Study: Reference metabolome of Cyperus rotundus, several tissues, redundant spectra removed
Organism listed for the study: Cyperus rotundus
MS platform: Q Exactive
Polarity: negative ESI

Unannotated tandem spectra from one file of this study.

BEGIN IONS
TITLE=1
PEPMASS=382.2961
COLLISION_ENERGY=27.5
59.0125 999
71.0123 33
341.1075 25
89.0232 21
113.0232 20
323.0975 16
101.0235 13
369.8254 12
289.3150 11
83.0919 10
END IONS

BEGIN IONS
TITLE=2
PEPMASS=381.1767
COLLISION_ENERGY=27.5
59.0125 999
60.0160 12
END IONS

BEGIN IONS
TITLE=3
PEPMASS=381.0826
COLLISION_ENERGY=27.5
177.0185 999
133.0285 104
381.0828 60
178.0219 57
105.0335 43
89.0384 23
59.0124 19
176.0107 15
72.9918 13
87.0076 13
149.0229 12
71.0125 11
81.0334 10
85.0282 10
101.0599 10
END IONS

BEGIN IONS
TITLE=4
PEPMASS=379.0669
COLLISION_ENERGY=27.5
69.0332 999
185.0085 403
99.0075 238
97.0283 228
203.0191 188
59.0125 108
141.0183 64
134.0364 51
71.0127 43
73.0280 38
55.0175 31
193.0504 31
70.0366 26
72.9918 23
95.0126 19
113.0234 19
101.0230 17
186.0121 15
85.0282 14
123.0080 14
379.0717 11
111.0079 10
END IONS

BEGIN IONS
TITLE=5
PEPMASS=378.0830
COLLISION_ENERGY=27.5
61.9870 999
59.0124 79
299.0563 30
315.0885 23
277.1090 21
364.3760 20
275.2694 19
329.9903 19
68.0949 18
204.8767 18
57.9029 16
END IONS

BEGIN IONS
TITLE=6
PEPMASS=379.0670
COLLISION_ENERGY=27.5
69.0332 999
185.0084 490
99.0075 252
97.0283 198
141.0182 125
193.0498 56
134.0365 53
55.0176 48
79.0175 41
379.0656 29
70.0366 21
72.9919 21
95.0126 21
186.0120 18
203.0193 15
71.0125 14
123.0079 11
85.0283 10
END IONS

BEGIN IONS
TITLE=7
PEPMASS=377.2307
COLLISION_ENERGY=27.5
295.2277 999
277.2169 405
171.1018 325
317.2100 293
59.0125 272
377.2305 219
296.2311 93
341.1093 93
361.1993 54
89.0234 37
278.2187 36
179.0541 33
183.1019 28
318.2108 25
125.0961 21
209.0794 20
96.9589 19
143.0348 19
78.9573 18
71.0125 17
95.0490 17
119.0344 17
END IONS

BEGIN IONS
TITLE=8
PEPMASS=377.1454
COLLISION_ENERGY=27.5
377.1444 999
127.0754 902
249.0611 561
113.0233 488
85.0283 461
75.0074 371
59.0126 349
71.0125 331
99.0075 194
267.0717 171
87.0076 124
72.9917 117
89.0231 87
95.0125 81
231.0500 78
117.0178 66
57.0331 58
341.1081 54
175.0238 50
109.0281 48
129.0182 46
359.1342 44
END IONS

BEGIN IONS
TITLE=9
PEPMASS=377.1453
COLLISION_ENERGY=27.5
127.0754 999
377.1450 664
249.0612 294
113.0232 277
75.0074 227
85.0283 212
71.0125 162
59.0125 159
99.0075 112
87.0075 72
95.0126 50
89.0231 49
117.0185 47
72.9919 46
267.0727 46
175.0235 40
231.0504 35
128.0788 31
359.1341 27
115.0026 26
57.0331 25
103.0023 21
END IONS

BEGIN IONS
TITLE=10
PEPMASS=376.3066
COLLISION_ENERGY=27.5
59.0125 999
60.0159 19
61.9870 14
59.9557 12
END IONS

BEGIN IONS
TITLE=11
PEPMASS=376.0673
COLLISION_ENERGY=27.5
59.0125 999
313.0693 754
79.9560 634
61.9870 499
298.0502 413
232.2953 331
172.1895 272
END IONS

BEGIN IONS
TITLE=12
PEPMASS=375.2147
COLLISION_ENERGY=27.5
293.2121 999
275.2014 740
171.1017 537
315.1940 489
59.0125 403
375.2129 270
121.1011 218
294.2152 106
183.1373 97
316.1964 82
359.1823 82
278.1142 69
276.2051 62
99.9246 36
231.2120 33
61.9868 32
332.1549 30
115.9193 27
109.0646 26
146.9447 24
END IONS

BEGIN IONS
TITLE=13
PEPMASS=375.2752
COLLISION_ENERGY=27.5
71.0125 999
59.0124 583
89.0231 378
180.7790 80
310.7007 78
140.8468 76
END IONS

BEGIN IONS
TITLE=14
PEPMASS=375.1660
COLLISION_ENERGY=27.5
375.1658 999
59.0125 696
71.0126 545
101.0232 452
89.0231 350
85.0281 293
357.1551 282
119.0339 189
113.0234 166
255.0872 117
83.0124 105
73.0281 96
177.0909 96
57.0331 78
95.0126 70
161.0446 61
99.0074 52
72.9917 45
87.0075 45
179.0551 43
212.0822 31
125.0233 30
END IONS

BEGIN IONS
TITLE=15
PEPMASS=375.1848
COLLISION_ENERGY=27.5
291.0910 999
359.1534 989
360.1555 188
292.0915 122
159.0840 89
375.1862 51
74.9894 32
161.0630 31
289.0752 26
277.0764 25
309.1013 25
357.1390 25
209.0117 20
217.0702 17
161.8061 10
351.2011 10
END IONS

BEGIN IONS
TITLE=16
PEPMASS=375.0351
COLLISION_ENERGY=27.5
88.9867 999
285.0400 850
59.0125 674
222.9253 254
139.0027 245
135.0442 176
83.0128 161
60.9917 148
151.0027 148
179.0344 140
133.0289 134
359.9319 121
221.0084 119
349.1572 115
355.9685 115
79.0176 109
125.0233 109
175.0027 107
END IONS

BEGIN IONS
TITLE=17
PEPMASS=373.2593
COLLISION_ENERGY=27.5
373.2593 999
185.1176 112
59.0125 62
123.0807 36
57.0331 20
139.1118 16
97.0645 15
120.9955 15
355.2499 15
113.0960 14
371.2432 13
71.0124 11
96.9588 11
169.1228 11
214.1202 10
89.0233 9
157.1223 9
171.1014 8
215.1286 8
71.0490 7
125.0228 7
141.1275 7
END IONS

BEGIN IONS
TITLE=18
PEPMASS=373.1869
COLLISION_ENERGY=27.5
59.0125 999
71.0125 40
89.0233 27
101.0232 23
85.0285 16
113.0232 15
373.1913 15
73.0283 14
119.0340 13
137.0235 12
60.0159 11
END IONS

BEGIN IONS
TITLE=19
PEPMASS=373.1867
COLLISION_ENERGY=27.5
59.0125 999
71.0126 78
73.0282 57
101.0232 55
113.0232 37
89.0231 36
85.0281 23
83.0128 14
END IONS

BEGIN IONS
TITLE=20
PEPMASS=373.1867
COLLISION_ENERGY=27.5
59.0125 999
71.0125 35
89.0233 21
85.0283 20
101.0235 20
113.0234 17
125.0236 13
73.0282 12
137.0236 12
60.0159 10
83.0126 10
161.0448 10
END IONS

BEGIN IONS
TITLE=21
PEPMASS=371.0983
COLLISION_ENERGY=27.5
121.0284 999
371.0980 544
85.0282 317
113.0233 267
249.0612 257
71.0125 219
59.0125 213
75.0074 208
209.0294 171
143.0686 138
142.0652 111
99.0076 108
223.0258 100
72.9918 82
89.0232 82
87.0076 76
95.0126 72
103.0025 54
191.0190 52
122.0311 48
129.0179 47
209.0460 40
END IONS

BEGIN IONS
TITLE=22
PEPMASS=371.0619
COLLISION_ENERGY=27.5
209.0296 999
85.0282 301
191.0190 187
147.0287 39
210.0327 34
59.0125 32
71.0126 32
57.0333 31
129.0182 25
111.0075 19
133.0133 16
89.0231 13
179.0338 12
END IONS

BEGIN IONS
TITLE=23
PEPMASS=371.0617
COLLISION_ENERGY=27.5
209.0296 999
85.0282 834
191.0189 280
71.0124 99
57.0332 91
59.0125 89
129.0183 71
133.0132 69
147.0291 50
89.0232 40
111.0074 40
135.0439 32
210.0325 29
75.0074 24
72.9916 22
87.0074 21
179.0338 20
84.0202 19
86.0317 18
192.0220 18
173.0084 15
83.0128 14
END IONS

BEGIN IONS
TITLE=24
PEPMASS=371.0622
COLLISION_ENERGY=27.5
209.0296 999
85.0282 966
191.0190 326
71.0125 123
57.0333 121
59.0125 98
129.0182 77
133.0132 72
89.0231 62
111.0076 56
135.0441 56
147.0288 56
191.0550 47
75.0075 35
210.0328 32
84.0204 28
83.0125 27
103.0024 27
72.9918 26
87.0073 26
86.0316 21
173.0081 21
END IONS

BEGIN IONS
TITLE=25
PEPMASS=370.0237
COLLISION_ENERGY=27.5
142.0652 999
222.0225 706
103.0025 188
59.0125 127
266.0128 91
143.0686 66
79.9560 62
223.0255 49
238.0177 45
284.0230 44
352.0128 43
158.0604 35
204.0659 23
370.0235 21
186.0562 20
326.0333 16
96.9587 14
246.0773 11
END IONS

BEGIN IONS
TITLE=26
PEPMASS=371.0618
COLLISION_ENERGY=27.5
209.0297 999
85.0282 511
191.0190 252
71.0125 65
57.0332 51
133.0133 46
59.0125 42
129.0183 40
147.0291 36
210.0333 35
89.0232 30
111.0075 30
72.9917 18
75.0074 17
173.0084 17
83.0126 15
103.0023 14
84.0204 13
87.0073 12
86.0315 11
192.0223 10
END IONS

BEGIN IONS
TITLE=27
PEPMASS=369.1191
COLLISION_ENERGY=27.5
69.0333 999
185.0085 446
99.0076 244
97.0283 181
369.1189 94
141.0184 82
55.0175 39
85.0282 37
95.0126 27
72.9920 22
79.0175 20
161.0237 20
70.0367 19
186.0123 19
71.0126 18
142.0653 18
59.0125 17
123.0078 16
222.0229 13
133.0289 12
135.0445 11
100.0108 10
END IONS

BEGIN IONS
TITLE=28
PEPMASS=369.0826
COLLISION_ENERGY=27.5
191.0554 999
123.0441 395
93.0333 325
173.0446 286
369.0818 205
142.0652 168
85.0281 146
195.0291 139
133.0284 115
222.0221 106
87.0075 87
177.0183 61
192.0586 51
61.9870 50
67.0176 43
111.0443 43
103.0026 34
59.0125 29
151.0394 29
71.0125 27
109.0285 27
127.0394 27
END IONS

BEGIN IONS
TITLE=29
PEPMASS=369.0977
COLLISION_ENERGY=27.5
369.0975 999
219.0657 309
133.0649 139
121.0284 124
285.0402 75
65.0019 60
247.0608 57
109.0283 56
175.0755 51
151.0754 46
176.0105 45
257.0450 41
93.0334 33
149.0234 27
191.0707 26
109.0646 23
269.0452 23
297.0408 21
325.0348 21
220.0693 20
63.0227 16
131.0854 16
END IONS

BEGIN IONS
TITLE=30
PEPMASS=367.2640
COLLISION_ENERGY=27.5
367.2642 999
149.0963 788
205.1592 493
133.0647 96
206.1627 36
295.1711 30
150.0995 26
89.0061 12
END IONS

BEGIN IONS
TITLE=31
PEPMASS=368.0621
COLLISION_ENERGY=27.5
61.9870 999
191.0554 185
123.0442 50
85.0283 48
93.0335 48
173.0451 48
122.0364 39
177.0186 30
71.0126 29
137.0234 29
195.0294 27
125.0234 25
305.0677 21
70.9130 20
70.9097 18
194.0200 18
152.1775 16
267.3070 16
132.8394 13
END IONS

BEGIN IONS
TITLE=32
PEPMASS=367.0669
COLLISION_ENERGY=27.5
85.0282 999
147.0289 450
175.0390 197
134.0364 162
160.0157 128
129.0181 124
57.0332 116
193.0502 102
323.0783 89
59.0124 71
71.0125 67
72.9919 54
111.0075 49
191.0550 34
93.0335 33
86.0318 31
149.0234 31
137.0236 30
132.0205 27
121.0283 26
149.0598 24
173.0090 23
END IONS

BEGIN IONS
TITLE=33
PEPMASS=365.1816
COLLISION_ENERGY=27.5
59.0125 999
78.9579 11
96.9590 11
END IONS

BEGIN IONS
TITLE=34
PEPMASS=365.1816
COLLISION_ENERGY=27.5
365.1812 999
203.1282 335
59.0125 299
157.1226 123
71.0126 122
89.0230 83
101.0233 82
119.0337 62
113.0233 60
85.0280 38
127.1118 32
185.1184 21
87.0074 20
72.9920 19
199.1332 19
73.0281 17
161.0450 15
187.1330 15
69.0330 14
155.1075 14
279.2343 13
END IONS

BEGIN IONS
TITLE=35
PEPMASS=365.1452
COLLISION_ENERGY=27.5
115.0753 999
365.1449 534
113.0233 218
249.0611 156
75.0074 154
85.0282 147
71.0125 133
59.0125 130
99.0076 79
87.0075 58
72.9918 45
116.0789 39
95.0126 38
89.0231 30
117.0185 29
347.1347 29
57.0332 27
175.0238 26
231.0501 22
103.0025 20
267.0722 20
129.0182 18
END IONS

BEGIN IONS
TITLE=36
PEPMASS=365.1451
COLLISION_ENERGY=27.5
115.0753 999
365.1448 649
113.0233 211
249.0612 203
85.0282 192
75.0074 170
59.0125 158
71.0125 144
99.0076 91
87.0074 64
95.0127 53
197.0449 45
72.9918 42
89.0231 37
116.0788 36
347.1347 35
175.0239 33
117.0184 28
121.0288 28
129.0186 28
57.0333 26
267.0720 26
END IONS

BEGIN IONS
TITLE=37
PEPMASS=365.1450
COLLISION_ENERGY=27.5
115.0753 999
365.1450 669
113.0233 202
249.0612 197
85.0282 141
75.0074 131
71.0125 103
59.0125 96
99.0075 75
87.0074 63
95.0125 46
72.9918 40
116.0789 35
89.0232 32
175.0241 30
231.0503 25
117.0183 22
347.1339 20
57.0331 18
115.0023 18
103.0023 15
305.1246 13
END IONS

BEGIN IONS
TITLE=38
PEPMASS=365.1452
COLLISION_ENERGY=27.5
101.0596 999
142.0652 263
365.1449 220
186.0553 114
59.0125 87
204.0661 84
85.0282 71
71.0125 62
113.0232 61
263.0775 54
87.0076 24
102.0629 23
158.0603 23
111.0076 19
89.0231 18
101.0232 18
95.0126 17
115.0751 17
116.0496 16
139.0030 15
72.9918 13
75.0074 13
END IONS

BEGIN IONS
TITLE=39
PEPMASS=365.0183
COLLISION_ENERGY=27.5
96.9589 999
210.9911 374
365.0181 221
347.0073 110
153.0184 100
109.0283 85
122.9747 81
150.9697 55
108.0203 38
79.9561 37
135.0078 26
71.0125 22
80.9640 16
285.0616 16
211.9942 13
59.0125 12
152.0103 12
348.0101 12
69.0333 10
72.9918 10
113.0230 10
125.0236 10
END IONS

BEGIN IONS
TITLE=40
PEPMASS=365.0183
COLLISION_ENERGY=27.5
96.9588 999
365.0185 511
210.9911 393
347.0080 182
59.0125 118
153.0185 103
122.9748 74
150.9694 62
109.0285 58
79.9563 37
71.0124 32
281.7735 28
143.9462 27
152.9850 27
188.1256 25
END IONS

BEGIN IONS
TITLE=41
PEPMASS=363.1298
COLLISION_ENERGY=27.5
363.1290 999
267.0720 926
113.0232 741
113.0596 693
59.0124 577
249.0612 564
85.0282 539
71.0126 500
75.0075 346
99.0076 173
89.0232 172
87.0075 164
201.1131 151
95.0127 127
57.0331 109
72.9919 91
117.0180 71
175.0234 70
183.1016 65
101.0232 62
129.0186 53
268.0753 52
END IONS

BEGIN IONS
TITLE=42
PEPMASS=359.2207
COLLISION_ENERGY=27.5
277.2172 999
59.0125 259
359.2209 177
278.2208 107
329.0294 21
END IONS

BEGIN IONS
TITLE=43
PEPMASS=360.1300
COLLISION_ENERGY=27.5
138.0551 999
123.0314 51
59.0125 46
139.0584 33
282.0992 21
300.1082 16
END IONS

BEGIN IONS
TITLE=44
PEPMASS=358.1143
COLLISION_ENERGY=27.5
108.0807 999
152.0707 788
196.0608 544
166.0866 159
286.0443 93
194.0815 91
238.0714 83
358.1130 68
298.0935 50
197.0446 49
59.0125 45
109.0841 39
153.0551 35
71.0126 34
197.0640 32
153.0742 30
120.0807 29
85.0282 25
134.0321 21
113.0235 19
285.0409 18
314.0391 18
END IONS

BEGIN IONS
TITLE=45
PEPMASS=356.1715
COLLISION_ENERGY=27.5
328.1272 999
61.9870 695
194.0895 446
193.0870 398
124.0153 171
178.0220 169
121.0285 163
312.1319 136
57.0332 131
329.1313 123
177.0181 108
220.0700 107
133.0649 105
125.0959 98
338.1081 95
177.0553 86
151.0763 81
178.0576 81
134.0681 79
330.2979 73
256.8408 71
165.0179 70
END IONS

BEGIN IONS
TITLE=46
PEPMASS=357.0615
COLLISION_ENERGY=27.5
121.0284 999
357.0614 283
313.0714 74
225.0553 69
181.0650 64
122.0317 35
180.0572 18
165.0180 12
314.0754 11
END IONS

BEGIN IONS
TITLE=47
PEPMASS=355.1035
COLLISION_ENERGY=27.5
193.0496 999
134.0363 499
175.0394 412
178.0265 290
160.0157 256
149.0600 184
137.0236 60
194.0526 51
191.0555 43
355.1035 42
59.0125 41
151.0391 41
132.0206 36
176.0430 31
192.0590 31
121.0285 29
85.0284 28
217.0495 28
89.0232 27
71.0126 26
135.0397 24
139.0384 24
END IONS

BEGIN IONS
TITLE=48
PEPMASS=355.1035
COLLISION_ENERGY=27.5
175.0392 999
160.0157 632
151.0392 385
193.0499 187
132.0206 147
134.0364 108
59.0125 86
176.0434 67
355.1043 58
71.0125 57
85.0282 48
235.0602 46
217.0500 43
295.0813 38
89.0232 29
161.0197 29
101.0233 25
149.0598 23
109.0283 20
113.0232 20
191.0706 19
265.0724 14
END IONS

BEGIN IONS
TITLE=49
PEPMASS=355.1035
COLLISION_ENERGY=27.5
175.0392 999
160.0157 639
193.0499 143
132.0207 140
134.0364 83
59.0125 76
217.0501 49
176.0429 46
355.1025 46
71.0125 43
89.0233 36
161.0190 26
235.0614 26
295.0814 24
113.0232 20
191.0706 20
101.0233 19
85.0282 15
96.9588 14
149.0595 11
151.0391 11
147.0446 10
END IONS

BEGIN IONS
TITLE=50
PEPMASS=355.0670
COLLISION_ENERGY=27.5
85.0282 999
209.0299 294
191.0190 260
57.0332 141
147.0289 116
129.0184 90
59.0125 74
71.0126 73
111.0075 63
72.9918 47
113.0233 44
86.0316 36
84.0205 34
163.0390 32
101.0233 31
69.9734 30
193.0591 29
175.0242 27
73.0282 26
55.0175 25
83.0127 23
75.0075 22
END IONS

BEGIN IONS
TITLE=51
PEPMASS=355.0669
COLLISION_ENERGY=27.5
85.0282 999
209.0295 379
191.0189 298
147.0288 125
57.0332 89
129.0183 88
71.0124 52
111.0073 39
59.0125 38
163.0388 36
119.0488 31
191.0553 31
69.9793 29
193.0598 29
84.0204 24
83.0124 21
103.0023 20
192.0583 20
210.0321 19
72.9919 18
86.0317 17
75.0074 16
END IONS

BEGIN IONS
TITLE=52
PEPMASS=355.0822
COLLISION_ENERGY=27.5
311.0923 999
121.0284 841
119.0491 819
355.0809 366
163.0394 111
312.0958 107
181.0647 44
122.0317 42
235.0603 40
217.0502 39
59.0124 37
120.0525 37
85.0281 36
163.0027 28
93.0333 25
135.0442 25
225.0560 24
337.1090 19
275.0370 15
133.0283 13
112.1255 12
162.0310 12
END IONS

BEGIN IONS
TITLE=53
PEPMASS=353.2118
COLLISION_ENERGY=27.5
353.2114 999
163.1120 880
177.0912 637
96.9589 157
164.1154 55
178.0945 47
79.9560 17
122.9746 9
END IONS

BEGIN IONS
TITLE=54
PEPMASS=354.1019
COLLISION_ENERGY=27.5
225.0586 999
161.0235 271
210.0349 268
209.0275 168
177.0549 102
195.0114 90
226.0617 76
85.0282 54
176.0470 54
175.0393 52
133.0286 25
160.0160 22
162.0316 20
179.0164 20
179.0339 17
135.0443 16
138.0313 16
191.0188 15
211.0382 15
194.0037 14
121.0284 10
183.0117 10
END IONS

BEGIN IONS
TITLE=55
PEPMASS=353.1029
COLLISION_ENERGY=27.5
353.1027 999
133.0284 241
297.0403 104
309.0403 103
133.0647 31
219.0657 31
310.0462 26
284.0323 25
298.0460 21
163.0029 19
175.0394 19
161.0233 15
65.0019 13
176.0109 12
175.0758 11
199.0391 11
201.0184 11
253.0508 11
255.0296 11
217.0859 10
225.0546 10
151.0751 9
END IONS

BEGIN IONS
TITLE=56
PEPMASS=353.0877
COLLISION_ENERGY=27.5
191.0554 999
85.0282 171
192.0589 56
93.0333 49
135.0441 39
191.0202 37
127.0389 32
59.0124 27
161.0237 24
87.0073 20
173.0449 19
111.0441 18
179.0341 18
71.0125 16
109.0283 13
133.0283 10
END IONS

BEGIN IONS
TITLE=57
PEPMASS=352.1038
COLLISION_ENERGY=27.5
59.0125 999
146.0239 957
191.0554 951
160.0396 942
147.0315 708
352.1030 620
73.0282 559
71.0125 385
85.0282 341
101.0233 286
191.0190 212
142.0652 206
132.0445 196
144.0445 189
172.0397 187
83.0126 150
214.0506 150
202.0509 140
148.0389 139
87.0075 137
113.0236 108
222.0227 102
END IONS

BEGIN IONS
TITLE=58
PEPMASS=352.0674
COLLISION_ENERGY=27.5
61.9870 999
85.0280 140
101.0595 140
191.0555 124
159.0286 96
125.0224 92
59.0126 67
142.0647 60
96.9586 50
169.8208 47
345.2441 45
161.0238 39
END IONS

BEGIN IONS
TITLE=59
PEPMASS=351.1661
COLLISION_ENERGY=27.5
59.0125 999
60.0159 13
END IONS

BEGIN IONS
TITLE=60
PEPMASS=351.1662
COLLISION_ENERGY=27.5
59.0125 999
60.0159 16
END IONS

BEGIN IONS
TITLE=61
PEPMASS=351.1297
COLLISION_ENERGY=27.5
351.1295 999
101.0596 931
113.0233 349
85.0282 202
75.0075 154
71.0126 150
59.0125 139
99.0076 105
249.0613 77
87.0075 67
267.0717 54
95.0128 47
103.0023 37
333.1193 36
72.9917 35
89.0231 35
205.0708 35
175.0238 33
57.0331 30
117.0184 29
129.0184 24
115.0025 23
END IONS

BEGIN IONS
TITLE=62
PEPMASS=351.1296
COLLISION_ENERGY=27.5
101.0596 999
351.1294 710
113.0232 243
249.0612 208
75.0074 159
85.0282 140
71.0125 108
59.0125 107
99.0075 82
87.0075 55
72.9918 36
95.0127 35
89.0232 33
231.0500 31
333.1185 30
117.0182 28
175.0238 28
102.0626 25
57.0332 21
129.0183 20
115.0027 18
267.0719 18
END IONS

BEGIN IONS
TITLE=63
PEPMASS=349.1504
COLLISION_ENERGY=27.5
59.0125 999
69.0333 81
185.0081 42
99.0076 31
97.0286 22
203.0195 19
101.0232 16
71.0124 15
89.0236 12
60.0160 11
END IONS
